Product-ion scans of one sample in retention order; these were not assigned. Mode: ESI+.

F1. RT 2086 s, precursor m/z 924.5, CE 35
365.3;7
405.3;24
406.4;5
423.4;100
424.5;26
441.4;5
549.1;8
567.0;56
568.1;16
581.4;83
582.5;24
584.8;6
599.3;18
600.3;7
725.1;80
726.2;23
743.0;20
744.1;6

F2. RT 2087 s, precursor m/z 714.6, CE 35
516.6;3
534.4;16
573.5;7
696.4;100

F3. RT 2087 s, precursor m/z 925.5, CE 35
365.3;5
366.5;5
405.4;26
406.4;9
423.4;100
424.4;35
425.4;4
441.3;4
549.1;7
550.2;6
566.9;50
567.9;21
581.4;69
582.4;34
583.4;6
585.0;8
586.2;3
599.3;22
600.4;6
725.1;66
726.2;42
727.4;4
743.0;19
744.1;11

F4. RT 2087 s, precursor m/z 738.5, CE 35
304.5;4
597.5;100
598.5;38

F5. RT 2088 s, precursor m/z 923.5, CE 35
365.3;6
405.5;26
423.3;100
441.3;6
549.1;8
566.4;7
567.2;40
581.5;77
585.2;5
599.4;20
725.1;67
743.1;18

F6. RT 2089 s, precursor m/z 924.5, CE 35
363.4;3
365.3;9
405.4;31
406.5;7
423.4;100
424.5;28
441.2;8
548.9;7
549.8;3
566.9;55
568.1;13
581.4;91
582.3;24
584.9;7
599.3;17
600.5;5
725.1;77
726.2;26
743.0;19
744.1;7

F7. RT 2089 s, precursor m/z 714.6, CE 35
534.4;19
573.5;8
696.3;100

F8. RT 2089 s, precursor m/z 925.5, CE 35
365.5;6
405.4;27
406.4;9
423.4;100
424.4;33
425.4;4
441.2;6
549.1;6
550.1;4
567.1;57
568.1;18
569.1;3
581.4;68
582.4;26
583.3;5
585.1;7
599.3;20
600.3;10
725.1;74
726.1;32
727.2;4
743.0;25
744.1;8

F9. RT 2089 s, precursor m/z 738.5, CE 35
306.5;4
597.5;100
598.5;35

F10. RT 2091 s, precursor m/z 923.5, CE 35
365.3;6
405.5;21
423.3;100
424.5;4
441.3;7
549.1;11
566.2;4
567.0;45
581.3;83
582.4;4
584.9;4
599.3;23
725.2;70
742.9;20

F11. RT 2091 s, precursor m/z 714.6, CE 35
534.4;16
573.5;7
696.4;100

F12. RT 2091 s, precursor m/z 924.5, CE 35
365.3;7
405.4;27
406.5;7
423.4;100
424.4;26
441.2;6
549.1;9
567.0;56
568.1;10
581.4;79
582.5;27
585.0;6
599.3;21
600.3;10
725.1;85
726.2;25
743.0;24
744.0;5
760.7;3

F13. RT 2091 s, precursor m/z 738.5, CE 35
304.5;3
597.5;100
598.6;37

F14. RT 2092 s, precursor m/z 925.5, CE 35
365.5;6
405.4;20
406.4;4
423.4;100
424.4;30
425.5;3
441.3;5
549.4;5
567.0;46
568.1;11
581.4;57
582.4;21
583.4;6
585.0;6
586.3;3
599.3;16
600.4;6
725.1;54
726.2;26
727.3;5
742.9;17
744.0;5

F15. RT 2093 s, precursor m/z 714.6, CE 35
534.4;17
573.4;7
574.6;3
696.4;100

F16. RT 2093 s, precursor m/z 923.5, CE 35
365.4;7
405.5;32
423.3;100
441.3;8
549.1;6
566.9;48
581.3;83
582.4;5
584.9;9
599.4;22
725.1;69
743.0;14

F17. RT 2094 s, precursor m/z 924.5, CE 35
365.4;7
405.4;26
406.4;7
423.3;100
424.4;25
441.3;8
549.2;8
567.0;56
568.0;10
581.3;79
582.5;20
584.9;7
599.3;17
600.4;5
725.1;73
726.2;21
743.1;15
744.1;3

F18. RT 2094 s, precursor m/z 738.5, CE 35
597.5;100
598.6;37

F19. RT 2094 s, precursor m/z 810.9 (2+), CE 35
308.3;3
665.8;11
666.6;10
679.8;32
680.5;35
681.5;5
722.6;19
728.0;6
736.7;100
737.6;18
787.9;7
788.6;11
793.3;7
994.5;5
1065.5;8
1066.5;5
1164.6;20
1165.6;11
1166.7;3
1221.5;6
1222.6;6

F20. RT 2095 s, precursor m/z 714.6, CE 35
534.4;17
573.5;9
696.4;100

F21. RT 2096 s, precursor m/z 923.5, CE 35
365.3;6
405.4;27
423.4;100
424.3;5
441.2;7
549.0;3
549.6;3
566.5;8
567.2;35
581.3;69
584.9;6
599.3;16
725.1;52
726.2;8
742.9;16

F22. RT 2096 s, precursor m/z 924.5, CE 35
365.3;9
405.4;22
406.3;6
423.3;100
424.4;34
441.2;6
548.7;4
549.4;6
567.0;47
568.0;14
581.4;77
582.4;33
585.0;9
599.3;21
600.4;7
725.1;71
726.1;27
743.1;27
744.2;4

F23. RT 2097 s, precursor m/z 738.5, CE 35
597.5;100
598.5;36

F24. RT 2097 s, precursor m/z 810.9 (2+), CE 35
308.2;4
439.2;3
666.1;24
666.9;6
680.1;100
680.9;11
681.6;7
722.7;24
723.6;6
727.7;12
728.5;4
736.4;94
737.1;94
738.1;10
788.1;24
789.0;4
793.2;10
794.1;8
994.5;5
995.4;4
1065.5;10
1066.6;8
1164.6;29
1165.6;21
1166.7;6
1221.7;14
1222.6;9

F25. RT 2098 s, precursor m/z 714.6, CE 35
534.4;17
573.5;8
696.4;100

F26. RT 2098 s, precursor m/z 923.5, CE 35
285.3;4
365.2;4
404.8;3
405.5;17
423.3;100
424.4;5
441.4;9
549.2;6
567.1;41
581.4;82
582.6;4
599.3;20
724.5;5
725.2;63
743.0;17

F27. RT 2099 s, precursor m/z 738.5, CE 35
597.5;100
598.5;35

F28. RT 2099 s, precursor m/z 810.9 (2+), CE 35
666.2;13
667.1;4
680.1;64
681.2;11
722.6;15
727.8;6
736.6;100
737.6;21
788.1;23
789.3;3
792.8;3
793.7;7
994.5;5
1065.6;9
1066.5;5
1164.6;19
1165.6;11
1166.6;3
1221.6;10
1222.6;5

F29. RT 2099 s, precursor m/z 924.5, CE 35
283.4;4
365.3;10
405.4;24
406.6;9
423.3;100
424.4;26
441.3;8
549.3;8
550.1;6
567.0;47
568.0;14
581.4;88
582.4;23
583.5;5
584.9;4
599.3;23
600.4;7
725.2;79
726.2;21
742.9;26
743.8;3
744.4;3

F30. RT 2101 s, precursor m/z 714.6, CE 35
534.3;16
573.5;8
696.4;100

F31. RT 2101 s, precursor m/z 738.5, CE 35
597.5;100
598.5;35

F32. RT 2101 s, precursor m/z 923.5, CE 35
363.3;4
365.2;6
405.4;19
406.3;5
423.4;100
424.4;13
441.4;8
549.1;6
564.2;4
567.0;42
568.0;5
581.4;72
582.5;4
585.0;9
599.3;19
725.2;63
726.3;9
742.8;12
743.4;4

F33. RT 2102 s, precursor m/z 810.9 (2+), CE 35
665.9;10
666.6;12
680.1;52
681.0;11
722.7;17
727.8;6
736.7;100
737.6;19
788.2;18
789.0;4
793.6;8
994.5;3
995.7;3
1065.5;7
1066.5;5
1164.6;17
1165.6;11
1221.6;8
1222.6;6

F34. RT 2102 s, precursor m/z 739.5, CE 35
597.5;100
598.5;37
599.5;7

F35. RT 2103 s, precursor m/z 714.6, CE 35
534.4;15
573.5;7
696.4;100

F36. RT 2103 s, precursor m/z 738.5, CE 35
597.5;100
598.5;34

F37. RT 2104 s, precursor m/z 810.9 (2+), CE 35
665.8;6
666.4;10
680.1;64
681.1;11
722.4;11
723.1;9
727.7;5
736.7;100
737.4;15
738.2;6
788.1;15
793.2;9
994.6;4
1065.6;10
1066.6;5
1164.5;18
1165.6;11
1166.7;3
1221.7;9
1222.7;5

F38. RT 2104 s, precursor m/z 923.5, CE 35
405.4;21
423.3;100
424.5;9
441.4;7
549.6;5
566.3;12
567.0;37
568.2;4
581.4;82
582.3;3
584.6;4
599.4;18
725.2;55
726.2;9
743.0;26

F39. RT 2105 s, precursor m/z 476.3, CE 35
335.3;100
336.3;18
458.2;4

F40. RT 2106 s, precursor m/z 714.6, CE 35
534.4;17
573.5;8
696.3;100

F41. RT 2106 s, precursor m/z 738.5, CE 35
597.5;100
598.5;34

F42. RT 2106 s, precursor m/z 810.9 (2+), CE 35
308.3;5
421.4;4
666.1;36
667.3;5
680.0;94
681.0;21
722.7;28
727.5;8
728.1;8
736.4;93
737.1;100
738.1;11
780.4;5
787.9;15
788.7;18
793.1;14
794.1;6
994.5;6
995.7;5
1065.6;17
1066.6;9
1164.6;36
1165.6;21
1166.6;9
1221.6;12
1222.6;9
1223.8;3

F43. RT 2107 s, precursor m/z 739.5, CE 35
597.5;100
598.5;42
599.5;7

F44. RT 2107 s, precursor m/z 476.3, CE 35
335.3;100
336.4;19
458.2;4

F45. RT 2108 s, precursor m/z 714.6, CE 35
534.4;15
573.5;8
696.4;100

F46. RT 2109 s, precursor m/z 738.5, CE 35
597.5;100
598.6;34

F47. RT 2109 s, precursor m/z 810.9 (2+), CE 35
308.3;3
666.2;22
667.2;3
680.1;63
681.2;12
722.4;11
723.1;9
728.1;5
736.6;100
737.6;23
788.2;17
789.1;7
793.0;5
794.2;8
994.5;6
1065.6;8
1066.6;5
1164.6;22
1165.6;12
1166.6;4
1221.6;8
1222.7;7

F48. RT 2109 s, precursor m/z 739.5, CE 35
597.5;100
598.5;44
599.5;9

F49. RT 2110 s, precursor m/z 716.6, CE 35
534.6;8
535.5;14
573.4;15
574.6;8
575.5;6
696.4;36
697.4;100
698.4;22

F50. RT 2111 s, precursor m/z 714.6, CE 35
534.5;18
573.5;7
696.3;100

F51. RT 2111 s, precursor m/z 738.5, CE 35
597.5;100
598.5;36

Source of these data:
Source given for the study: Glycine max
Instrument: LTQ-FT (Thermo Fisher Scientific)
Run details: organism: Glycine max; tissue: green seed; cultivar: Tanbakuro
Dataset: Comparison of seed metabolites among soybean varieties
